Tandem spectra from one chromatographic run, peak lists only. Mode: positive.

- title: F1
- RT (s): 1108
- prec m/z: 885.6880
m/z, Relative
113.1016, 12
144.0874, 9
266.1471, 9
318.3023, 9
366.2587, 27
388.3373, 27
425.3352, 67
426.3481, 28
427.3515, 27
443.3521, 60
444.3525, 100
445.3494, 26
446.3460, 14
465.3210, 49
466.3386, 37
467.4529, 10
487.3074, 30
502.1613, 11
503.3002, 21
544.3552, 20
545.3286, 11
696.6943, 11

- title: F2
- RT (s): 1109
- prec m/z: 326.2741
m/z, Relative
90.0485, 37
91.0573, 12
93.0651, 19
95.0806, 31
96.0789, 15
97.0976, 18
98.9812, 100
105.0655, 13
107.0875, 24
111.1302, 13
125.1417, 13
145.1024, 13
175.1448, 12
273.1876, 20
275.1981, 13
280.2631, 16
280.3392, 13
283.1271, 13
291.2042, 20
293.2087, 44
309.1982, 18
310.1916, 13

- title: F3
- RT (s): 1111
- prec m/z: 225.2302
m/z, Relative
93.0681, 36
100.0668, 26
103.0524, 49
107.0771, 100
121.0935, 54
122.0992, 52
130.0644, 41
176.1135, 9

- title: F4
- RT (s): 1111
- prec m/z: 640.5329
m/z, Relative
109.0971, 4
266.1350, 4
289.2259, 5
307.2224, 4
309.2008, 26
310.2074, 8
312.1303, 8
312.2560, 7
313.1446, 5
316.3313, 4
325.2185, 9
337.2328, 11
338.2458, 5
339.2188, 7
352.2542, 13
353.2221, 11
354.2340, 6
366.2619, 6
380.3272, 46
381.3356, 10
638.4677, 5
640.5263, 100

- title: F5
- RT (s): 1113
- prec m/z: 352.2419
m/z, Relative
96.0415, 4
105.0326, 3
121.1001, 3
122.0650, 3
143.0963, 3
264.0260, 2
269.1924, 2
293.2014, 4
294.2245, 3
295.2115, 3
299.2253, 2
303.2279, 2
307.2306, 3
317.2342, 2
320.0894, 4
332.3005, 3
334.1641, 3
335.2673, 5
340.1579, 2
349.3151, 1
350.2472, 5
352.2421, 100

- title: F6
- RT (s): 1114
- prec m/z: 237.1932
m/z, Relative
91.0511, 100
93.0806, 30
95.0012, 8
95.0825, 63
97.0530, 29
103.0475, 28
105.0597, 39
106.0926, 29
107.0799, 43
108.0567, 33
109.0988, 61
111.0361, 21
111.1402, 36
112.0800, 46
116.0961, 10
119.0867, 50
121.0956, 50
123.0977, 30
133.1055, 85
137.0997, 20
140.0368, 39
145.1030, 47

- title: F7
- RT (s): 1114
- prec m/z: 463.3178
m/z, Relative
95.0085, 4
95.0789, 3
120.0574, 3
130.0579, 3
131.0010, 3
286.2337, 3
288.1495, 3
309.2602, 4
325.2359, 5
326.2375, 6
327.1699, 3
346.1662, 3
347.2165, 5
351.9143, 3
356.2184, 3
367.2188, 3
371.2518, 3
387.2264, 3
430.2749, 3
461.2552, 4
461.3743, 4
463.3118, 100

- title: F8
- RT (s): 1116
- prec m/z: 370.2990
m/z, Relative
97.0225, 21
102.0504, 43
108.0826, 20
120.0608, 100
131.0856, 18
149.0944, 20
267.1834, 16
278.2020, 18
282.2164, 23
285.0889, 17
310.2208, 19
319.2119, 20
320.2919, 39
321.2917, 26
322.3044, 18
332.2944, 44
333.2971, 17
350.2956, 73
351.3129, 23
352.2838, 47
353.3039, 17
356.8640, 16

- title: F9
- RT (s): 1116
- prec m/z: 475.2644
m/z, Relative
93.0606, 6
96.9394, 4
105.0625, 4
121.0817, 4
123.1114, 4
257.7360, 4
261.1180, 4
298.0374, 4
302.1806, 4
336.8409, 4
337.2301, 9
340.2307, 4
359.2150, 4
440.1798, 5
440.3252, 6
450.1822, 4
456.3157, 6
457.2737, 6
459.3116, 5
473.1954, 4
473.3266, 10
475.2654, 100

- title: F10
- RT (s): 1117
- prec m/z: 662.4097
m/z, Relative
272.2948, 3
284.1898, 3
309.1896, 4
325.2428, 8
327.1924, 3
336.3232, 3
337.2279, 17
338.2332, 5
349.2076, 8
350.2258, 3
351.2173, 4
352.2405, 4
353.2503, 3
359.2096, 13
363.1334, 3
364.3189, 4
382.3323, 100
383.1901, 3
383.3385, 32
400.3412, 17
402.3275, 3
410.2492, 3

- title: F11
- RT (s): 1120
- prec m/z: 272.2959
m/z, Relative
93.0614, 1
95.0814, 2
99.0750, 2
104.0689, 3
107.0953, 3
108.0959, 3
111.9917, 1
112.1093, 13
115.0618, 2
117.0699, 2
124.1241, 2
130.1271, 1
135.1481, 1
136.1224, 2
158.1192, 2
172.1405, 4
226.1569, 2
254.2755, 4
272.2920, 100

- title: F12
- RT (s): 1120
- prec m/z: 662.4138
m/z, Relative
95.0797, 2
109.0962, 2
132.0999, 2
272.2889, 2
325.2289, 1
335.2320, 1
337.2303, 4
347.2113, 1
349.1868, 3
350.2000, 1
353.2373, 2
359.2052, 8
361.1853, 2
363.1712, 2
364.3028, 3
380.3225, 1
382.3300, 100
383.3344, 30
384.3364, 4
400.3445, 17
401.3485, 6
660.2901, 2

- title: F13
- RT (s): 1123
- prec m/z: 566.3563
m/z, Relative
95.0826, 8
97.0254, 15
101.0214, 35
107.0886, 2
109.0337, 7
109.1027, 5
111.0917, 3
121.0905, 4
127.0365, 13
145.0419, 2
251.2394, 5
263.0783, 8
269.2453, 100
270.2492, 13
271.2594, 4
283.1872, 3
305.2229, 5
325.2196, 3
327.2037, 9
337.2272, 4
349.1754, 2
496.2910, 3

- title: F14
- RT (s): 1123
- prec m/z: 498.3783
m/z, Relative
105.0689, 7
107.0808, 2
110.0582, 2
119.0863, 5
131.0828, 2
133.0947, 3
283.1739, 9
319.2364, 3
337.2517, 15
338.2550, 2
355.2617, 15
356.2679, 3
373.2720, 4
409.3113, 3
427.3212, 100
428.3197, 23
429.3339, 4
445.3292, 87
446.3317, 20
447.3294, 5
463.3494, 7
464.3498, 2

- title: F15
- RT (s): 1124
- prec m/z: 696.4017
m/z, Relative
120.0789, 38
121.0853, 4
287.2139, 40
288.2230, 7
305.2259, 50
306.2204, 17
327.2080, 18
333.2072, 5
335.3007, 4
364.2449, 5
365.2289, 7
369.2241, 7
393.3060, 26
394.2682, 11
395.2428, 20
396.2670, 10
416.3134, 100
417.3219, 25
418.3210, 9
434.3183, 22
435.3233, 8
693.4602, 4

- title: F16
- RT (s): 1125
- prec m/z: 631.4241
m/z, Relative
287.2119, 7
305.2233, 12
327.2058, 100
328.2096, 20
329.2185, 2

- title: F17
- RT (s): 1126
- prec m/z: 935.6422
m/z, Relative
327.2043, 100
328.2086, 62
329.2129, 16
330.2114, 2
368.2310, 2
631.4214, 23
632.4246, 58
633.4261, 31
634.4308, 6

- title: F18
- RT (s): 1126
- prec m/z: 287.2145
m/z, Relative
95.0882, 5
99.0471, 5
105.0364, 6
109.0990, 10
111.0505, 1
112.1331, 5
115.0524, 5
117.0682, 5
121.0972, 5
151.0104, 2
171.9441, 8
249.1232, 2
269.0717, 5
269.1979, 7
287.2133, 100

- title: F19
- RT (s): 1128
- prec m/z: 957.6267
m/z, Relative
287.2074, 2
305.2288, 3
327.2045, 28
328.2084, 8
329.2035, 2
348.9652, 1
349.1863, 100
349.8526, 1
350.1917, 46
351.1979, 12
418.2566, 1
462.3627, 1
479.3418, 3
571.2919, 4
572.3191, 2
631.4232, 3
632.4384, 1
653.3992, 42
654.4074, 58
655.4025, 22
656.3979, 3
657.4503, 1

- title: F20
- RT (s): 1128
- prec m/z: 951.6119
m/z, Relative
305.2262, 5
327.1956, 7
343.1805, 100
344.1859, 52
345.1765, 50
346.1869, 7
349.1834, 11
498.3808, 2
571.3171, 2
633.6343, 2
647.3897, 22
648.3997, 37
648.7856, 2
649.3885, 21
650.3726, 5
651.3449, 4
652.3757, 2
653.4123, 8
666.3868, 3
688.3921, 2
762.4122, 2
836.3040, 2

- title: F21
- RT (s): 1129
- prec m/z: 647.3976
m/z, Relative
97.0303, 2
105.0608, 3
109.0957, 5
269.2005, 3
280.2401, 2
287.2144, 59
288.2126, 13
289.2279, 2
305.0238, 2
305.2237, 100
306.2219, 19
307.2141, 2
321.2060, 5
323.1740, 2
324.2511, 3
326.1802, 2
327.1954, 10
342.2484, 4
343.1799, 99
344.1825, 17
345.1901, 14
384.2183, 2

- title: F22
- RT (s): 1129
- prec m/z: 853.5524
m/z, Relative
95.0465, 6
193.9585, 6
287.0631, 5
287.2102, 86
288.2169, 29
305.2227, 100
306.2294, 79
307.2270, 17
309.3424, 8
327.2005, 7
339.2863, 6
373.2614, 8
378.1543, 6
397.2934, 7
422.2785, 5
446.1519, 6
516.2104, 6
525.2420, 6
549.3547, 5
551.3058, 12
553.2169, 6
617.3344, 6

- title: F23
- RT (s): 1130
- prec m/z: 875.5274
m/z, Relative
101.0197, 15
269.2460, 22
305.2220, 35
327.2060, 100
330.2874, 16
331.3629, 18
397.2829, 46
454.2718, 18
479.3403, 16
520.1758, 16
525.3256, 15
571.3070, 46
572.3144, 88
573.3160, 49
574.2750, 34
586.9082, 19
631.4457, 17
649.3852, 17
649.6617, 15
662.3795, 15
821.2823, 21
844.1693, 18

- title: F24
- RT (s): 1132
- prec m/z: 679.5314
m/z, Relative
109.1012, 3
111.1166, 1
287.2131, 60
288.2141, 11
289.2182, 1
305.2248, 100
306.2256, 24
307.2283, 2
337.2310, 2
349.1863, 1
378.2628, 1

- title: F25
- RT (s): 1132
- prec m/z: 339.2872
m/z, Relative
95.0792, 4
105.0700, 3
107.0751, 2
109.1098, 3
119.0770, 2
131.0760, 2
139.1049, 2
151.1503, 1
155.0989, 2
249.1483, 2
265.2242, 2
277.1830, 2
278.1634, 1
293.1472, 2
293.2641, 1
302.1765, 2
320.3115, 2
321.2748, 5
322.1840, 2
324.2747, 8
336.9384, 2
337.2346, 100

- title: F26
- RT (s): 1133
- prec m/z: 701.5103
m/z, Relative
287.2139, 3
288.2170, 2
305.2221, 9
306.2265, 2
327.2057, 45
328.2092, 10
368.2287, 1
370.3003, 2
380.2760, 1
388.3141, 1
395.2743, 5
396.2724, 2
397.1185, 1
397.2910, 100
398.2928, 25
399.3004, 5

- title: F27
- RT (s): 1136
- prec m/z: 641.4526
m/z, Relative
285.2375, 3
303.2479, 2
305.2213, 2
325.2343, 1
327.2061, 27
328.2104, 3
329.2224, 1
335.2269, 2
337.2336, 100
338.2355, 22
339.2409, 2
370.2881, 1
380.3323, 1
382.3509, 1
397.2939, 2
638.5029, 2
639.5062, 4

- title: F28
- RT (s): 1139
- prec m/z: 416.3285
m/z, Relative
95.0818, 10
102.0478, 8
107.0846, 18
109.1047, 7
130.0530, 11
132.0994, 20
133.1042, 10
267.2331, 14
268.2461, 8
302.0954, 24
334.3071, 59
342.2617, 26
344.1443, 7
352.3222, 81
353.3106, 23
354.3106, 15
362.3033, 16
378.2455, 7
380.3107, 100
381.3157, 25
398.3035, 32
401.2189, 8

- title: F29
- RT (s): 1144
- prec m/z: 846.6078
m/z, Relative
326.2523, 3
348.2472, 5
349.2519, 4
364.2434, 4
365.2503, 3
366.2590, 100
367.2632, 62
368.2659, 14
369.2123, 4
424.2845, 2
426.2921, 2
438.3190, 7
439.3053, 5
472.2992, 3
473.2925, 4
503.3318, 50
504.3342, 49
504.5445, 2
505.3364, 14
506.2818, 3
507.3053, 3
544.3609, 12

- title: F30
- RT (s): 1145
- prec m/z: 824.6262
m/z, Relative
280.2587, 6
288.0816, 5
305.2231, 6
325.2383, 5
326.2679, 100
327.2710, 46
328.2693, 8
345.2841, 5
347.2116, 10
355.2573, 6
427.3188, 10
438.3243, 15
439.3466, 5
445.3238, 11
446.3379, 6
472.3017, 6
481.3396, 13
482.2094, 6
482.3574, 7
483.3689, 6
520.1800, 6
521.3049, 11

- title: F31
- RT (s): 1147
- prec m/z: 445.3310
m/z, Relative
95.0814, 20
105.0310, 18
107.0467, 32
111.0635, 25
120.0804, 18
165.0564, 22
281.1395, 19
314.0848, 19
319.2464, 28
320.2552, 18
336.1700, 19
337.2504, 32
338.2287, 19
352.2841, 18
355.2674, 24
358.2387, 22
376.2521, 49
401.1546, 19
408.2993, 34
427.3189, 100
443.1964, 19
443.3275, 35

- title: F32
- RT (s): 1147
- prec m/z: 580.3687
m/z, Relative
97.0253, 11
99.0382, 4
101.0217, 43
103.0481, 3
105.0687, 8
107.0839, 5
109.0253, 8
109.1054, 3
119.0334, 12
127.0369, 5
263.0800, 8
265.2442, 14
283.2608, 100
284.2681, 11
325.2341, 7
367.2391, 3
371.2498, 3
373.2670, 3
414.3092, 4
427.3124, 4
445.3388, 5
578.3479, 4

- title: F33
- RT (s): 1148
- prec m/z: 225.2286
m/z, Relative
89.0019, 1
89.0517, 3
105.0792, 4
111.0772, 3
113.0356, 2
114.0417, 2
115.0526, 100
116.0583, 11
117.0812, 3
125.0888, 2
128.0579, 2
140.0448, 10
142.0604, 3
146.0536, 2
155.9847, 3
167.0497, 3
168.0808, 4
169.0732, 10
180.0758, 2
205.0850, 3
206.0789, 2
207.0968, 2

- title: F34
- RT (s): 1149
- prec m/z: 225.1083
m/z, Relative
95.0767, 2
114.0418, 6
115.0517, 100
116.0580, 8
117.0499, 4
120.0478, 2
128.0464, 3
132.0507, 5
134.0510, 2
137.1438, 2
139.0979, 2
140.0511, 5
141.0670, 2
142.0608, 5
153.0886, 2
155.0526, 2
169.0819, 9
179.0729, 2
205.0863, 6
206.0762, 10
207.0793, 2
225.1075, 13

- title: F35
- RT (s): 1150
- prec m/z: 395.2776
m/z, Relative
98.0903, 2
110.0586, 12
111.0305, 1
120.0706, 1
133.0812, 2
278.1381, 1
279.1924, 1
283.0722, 2
292.1461, 1
323.2241, 2
324.2145, 2
325.2317, 1
339.3035, 1
340.2903, 2
341.2254, 1
354.1667, 1
376.1052, 2
377.2229, 1
377.3144, 2
393.1541, 1
393.2936, 3
395.2759, 100

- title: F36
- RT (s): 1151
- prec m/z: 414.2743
m/z, Relative
99.0253, 19
105.0633, 4
109.0596, 3
126.0327, 32
128.0546, 4
132.0957, 4
152.0551, 3
265.0938, 4
291.1145, 4
297.2143, 3
334.2957, 5
339.1748, 3
352.3012, 6
378.2445, 100
379.2486, 21
380.2470, 6
381.3261, 3
396.2504, 61
397.3098, 8
398.2538, 7
412.3145, 9
414.2701, 4

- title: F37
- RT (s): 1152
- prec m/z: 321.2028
m/z, Relative
91.0490, 1
102.0911, 1
103.1180, 1
105.0690, 2
107.0781, 1
109.0964, 1
113.0896, 1
119.0807, 3
121.1084, 1
135.1119, 1
147.1128, 1
162.0104, 1
266.2069, 1
283.2401, 1
287.1455, 1
289.0645, 1
302.1608, 1
303.2307, 1
314.3007, 1
321.2031, 100

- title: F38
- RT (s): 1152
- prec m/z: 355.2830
m/z, Relative
91.0512, 10
93.0630, 11
97.0935, 4
100.0720, 12
105.0756, 8
107.0889, 7
108.0850, 4
121.1043, 9
123.0638, 6
123.1118, 6
195.1293, 4
254.0900, 4
265.2088, 9
282.2834, 5
310.0949, 8
321.2238, 5
325.1180, 7
329.0935, 5
337.2776, 30
338.2673, 27
353.2557, 19
355.2809, 100

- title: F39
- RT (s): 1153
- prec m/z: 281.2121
m/z, Relative
93.0614, 32
95.0800, 17
105.0706, 100
108.0440, 45
109.1002, 17
112.0410, 27
135.0504, 38
135.1123, 37
137.1185, 49
147.1129, 24
262.1805, 16
262.2906, 13
279.1923, 45

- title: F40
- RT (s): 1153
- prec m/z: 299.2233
m/z, Relative
91.0517, 56
95.0807, 100
103.0465, 54
105.0647, 75
106.0608, 23
107.0719, 34
113.0952, 25
118.0800, 51
119.0858, 52
120.0877, 37
123.1094, 30
131.0798, 23
133.0936, 31
137.1104, 27
193.1534, 26
209.2639, 24
263.1904, 79
265.2094, 47
269.1129, 23
274.1989, 29
281.2110, 43
297.0908, 32

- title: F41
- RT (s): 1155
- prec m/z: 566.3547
m/z, Relative
95.0791, 3
97.0246, 16
97.1009, 2
98.0325, 2
99.0425, 5
101.0200, 100
102.0259, 5
109.0304, 15
115.0330, 2
119.0325, 19
127.0389, 19
135.1174, 2
145.0559, 5
251.2394, 3
263.0793, 20
264.0685, 2
265.0894, 2
269.2484, 39
270.2494, 12
321.1783, 2
395.2637, 2
564.2646, 2

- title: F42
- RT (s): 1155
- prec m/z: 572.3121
m/z, Relative
99.0888, 3
102.0530, 3
109.1020, 3
111.0761, 2
185.0678, 3
265.2087, 7
270.0306, 5
275.1162, 3
281.2177, 5
285.0474, 3
290.0997, 4
299.2641, 5
302.1021, 3
315.2512, 5
339.1291, 3
471.2776, 5
518.3243, 3
536.3652, 3
554.3251, 4
570.1575, 4
570.7617, 4
572.3107, 100

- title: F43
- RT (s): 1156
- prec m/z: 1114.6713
m/z, Relative
97.0294, 1
101.0208, 7
119.0338, 6
127.0340, 3
263.0777, 3
269.2433, 12
520.1817, 2
531.3167, 4
549.3145, 4
550.3132, 3
553.2886, 2
564.3179, 2
566.3524, 100
567.3565, 29
568.3475, 12
570.2993, 2
571.3060, 63
572.3137, 9
579.4035, 2
579.8423, 2
580.3779, 3
585.3231, 2

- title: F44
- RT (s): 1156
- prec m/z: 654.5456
m/z, Relative
98.0932, 1
321.2018, 4
322.2185, 2
323.2118, 1
325.2354, 5
327.2013, 4
349.1895, 1
351.2361, 2
353.2417, 4
354.2495, 2
355.2699, 2
366.2609, 1
380.3308, 29
381.3305, 9
382.3406, 2
410.2430, 1
576.9525, 1
637.1547, 1
639.3489, 1
651.4349, 1
652.3850, 2
654.5435, 100

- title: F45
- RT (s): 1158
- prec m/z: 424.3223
m/z, Relative
99.0776, 60
100.0787, 17
101.0334, 16
106.0642, 16
115.0743, 100
117.0831, 30
125.0894, 15
136.0995, 19
155.0612, 16
249.0127, 16
291.2009, 28
296.1932, 16
296.2856, 20
309.2376, 17
352.2427, 40
355.2557, 26
371.2637, 21
373.2768, 27
390.2441, 22
407.3025, 93
408.2888, 20
422.2894, 61

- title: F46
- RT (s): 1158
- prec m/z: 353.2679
m/z, Relative
107.0774, 71
117.0735, 38
121.1067, 57
123.9514, 48
132.0535, 43
141.0688, 38
143.0745, 80
150.0557, 40
210.9386, 44
276.1137, 40
277.0922, 42
289.2148, 53
291.1863, 57
293.2094, 88
301.2135, 61
307.2419, 40
308.2686, 40
322.2023, 46
334.2956, 41
336.2802, 43
338.2641, 100
351.2490, 78

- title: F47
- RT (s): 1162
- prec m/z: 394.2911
m/z, Relative
95.0514, 4
103.0458, 2
110.0904, 3
121.0643, 3
123.1063, 3
125.1170, 3
136.0242, 3
251.2156, 3
277.1639, 2
277.2273, 2
285.3020, 4
303.2214, 3
321.3411, 3
329.2001, 2
348.2310, 3
364.1568, 3
365.1739, 2
376.2753, 10
377.2826, 3
378.3254, 2
379.2785, 2
394.2914, 100

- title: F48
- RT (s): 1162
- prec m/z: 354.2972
m/z, Relative
93.0645, 5
103.0559, 5
104.0738, 7
113.0433, 6
116.0668, 31
117.0880, 4
119.0974, 5
137.1286, 5
143.0738, 10
267.1678, 4
276.2203, 6
283.2083, 3
289.2059, 3
290.2147, 5
292.2568, 13
300.1981, 5
301.1684, 4
310.0776, 4
318.2764, 3
335.2106, 4
338.2719, 100
352.2409, 14

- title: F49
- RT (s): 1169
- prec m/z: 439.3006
m/z, Relative
103.0474, 2
105.0756, 2
108.0361, 2
110.0572, 3
123.1172, 2
130.0601, 2
132.0417, 2
222.8960, 2
279.1945, 4
295.2275, 2
321.2059, 2
349.2814, 2
351.0822, 3
366.2636, 2
377.2502, 2
385.2411, 2
402.2947, 2
422.3530, 2
423.3281, 3
436.8943, 2
437.1970, 39
439.3010, 100

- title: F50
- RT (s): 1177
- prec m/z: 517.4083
m/z, Relative
98.0896, 23
107.0842, 24
108.0512, 21
109.1000, 13
123.0955, 13
125.0915, 17
130.0406, 21
225.1874, 12
270.0782, 63
288.0823, 65
300.0877, 26
302.1641, 14
330.1471, 17
344.1288, 12
365.2895, 22
370.2903, 16
380.3261, 100
384.1947, 13
389.3032, 12
444.3788, 14
515.2672, 13
515.4270, 13

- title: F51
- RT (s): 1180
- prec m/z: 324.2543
m/z, Relative
96.0534, 76
101.0010, 27
104.0641, 36
105.0660, 50
107.0763, 19
108.9942, 20
111.0422, 69
131.0736, 45
279.7451, 19
289.2058, 38
291.2408, 63
294.9890, 12
305.0455, 45
305.2168, 60
308.2973, 51
320.7117, 20
322.2148, 100

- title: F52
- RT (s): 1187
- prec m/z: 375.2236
m/z, Relative
95.0770, 16
102.9942, 18
104.0726, 37
105.0673, 43
109.0969, 45
111.0403, 29
111.1357, 17
119.0782, 26
133.0934, 21
265.2118, 29
267.1679, 35
270.2253, 18
272.1289, 20
283.1460, 17
321.2822, 17
337.2732, 95
338.2846, 29
355.2822, 100
356.2806, 62
357.2737, 25
359.2711, 28
373.2572, 37

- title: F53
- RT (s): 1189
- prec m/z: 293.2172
m/z, Relative
91.0496, 22
93.0713, 13
95.0549, 18
111.0603, 15
119.0839, 13
121.0621, 11
126.1068, 15
129.0545, 15
135.1349, 23
144.0831, 11
259.0836, 4
266.7486, 8
274.1335, 15
275.1878, 12
276.1971, 9
276.9711, 14
291.1013, 9
291.7077, 2
293.2188, 100

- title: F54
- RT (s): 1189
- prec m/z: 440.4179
m/z, Relative
95.0774, 5
107.0820, 3
112.1066, 2
114.0868, 3
123.1140, 2
133.1306, 2
148.1305, 2
299.2596, 3
305.2540, 2
307.1906, 2
309.3225, 2
310.3202, 11
311.3172, 5
351.2018, 2
369.3130, 9
371.2518, 2
387.3276, 12
404.2476, 3
423.2730, 4
423.3731, 2
438.2899, 4
440.4156, 100

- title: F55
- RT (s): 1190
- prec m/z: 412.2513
m/z, Relative
95.0776, 8
97.0927, 7
101.0618, 7
108.0410, 20
109.1080, 7
121.0723, 8
126.0371, 15
128.0674, 8
153.0623, 7
159.1285, 9
267.0866, 9
283.1723, 7
314.1038, 9
322.1651, 8
338.0498, 7
351.2362, 7
357.2779, 25
358.2704, 12
366.1561, 10
378.2342, 7
394.2339, 100
395.2850, 23

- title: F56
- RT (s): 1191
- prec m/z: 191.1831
m/z, Relative
90.9989, 3
91.0991, 6
100.0756, 21
103.0528, 26
104.0506, 21
105.0674, 100
106.0724, 24
107.0938, 18
108.0969, 22
117.0686, 20
119.0755, 17
122.9591, 16
133.0644, 17

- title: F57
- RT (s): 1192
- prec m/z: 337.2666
m/z, Relative
93.0505, 30
95.0796, 21
107.0816, 35
109.0408, 29
117.0862, 23
124.0880, 18
135.1146, 20
139.0965, 19
171.0668, 24
199.8612, 19
256.3071, 21
272.1729, 24
281.2099, 39
283.2491, 40
291.1913, 22
303.2272, 38
315.1768, 28
319.1985, 29
321.2615, 42
334.1652, 24
335.0927, 22
335.2183, 100

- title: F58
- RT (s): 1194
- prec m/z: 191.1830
m/z, Relative
91.0502, 41
92.0526, 15
93.0654, 23
103.0536, 42
104.0789, 10
105.0679, 100
106.0846, 15
107.0851, 32
115.0542, 17
118.0739, 16
119.0596, 2
121.0915, 14
146.0892, 13

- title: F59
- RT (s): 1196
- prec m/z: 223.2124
m/z, Relative
91.0512, 48
93.0778, 54
94.0693, 41
96.0430, 49
97.0574, 8
105.0660, 100
107.0825, 66
109.0977, 87
111.1174, 77
113.0988, 52
123.1472, 38
137.1342, 42
165.0753, 53

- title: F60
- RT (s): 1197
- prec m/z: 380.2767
m/z, Relative
105.0661, 1
112.0367, 1
143.0855, 1
231.0122, 1
249.0773, 1
250.0921, 1
275.1154, 1
297.0819, 1
297.1639, 2
302.1873, 1
307.2525, 1
309.2456, 1
313.1575, 1
315.1739, 1
318.2014, 2
345.2076, 1
361.2396, 1
362.2693, 17
363.2672, 5
364.2762, 1
378.2593, 12
380.2762, 100

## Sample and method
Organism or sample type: Bacteria (unidentified marine isolate)
Mass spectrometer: micrOTOF-Q II
Preparation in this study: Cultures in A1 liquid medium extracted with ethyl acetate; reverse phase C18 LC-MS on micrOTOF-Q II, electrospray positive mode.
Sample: extract: ethyl acetate; material: bacterial culture extract; insecticidal activity class: C; method: C18 reverse phase, ESI positive, micrOTOF-Q II; medium: A1 liquid medium
Project: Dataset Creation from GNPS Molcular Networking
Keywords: Marine, Bacteria
Accession: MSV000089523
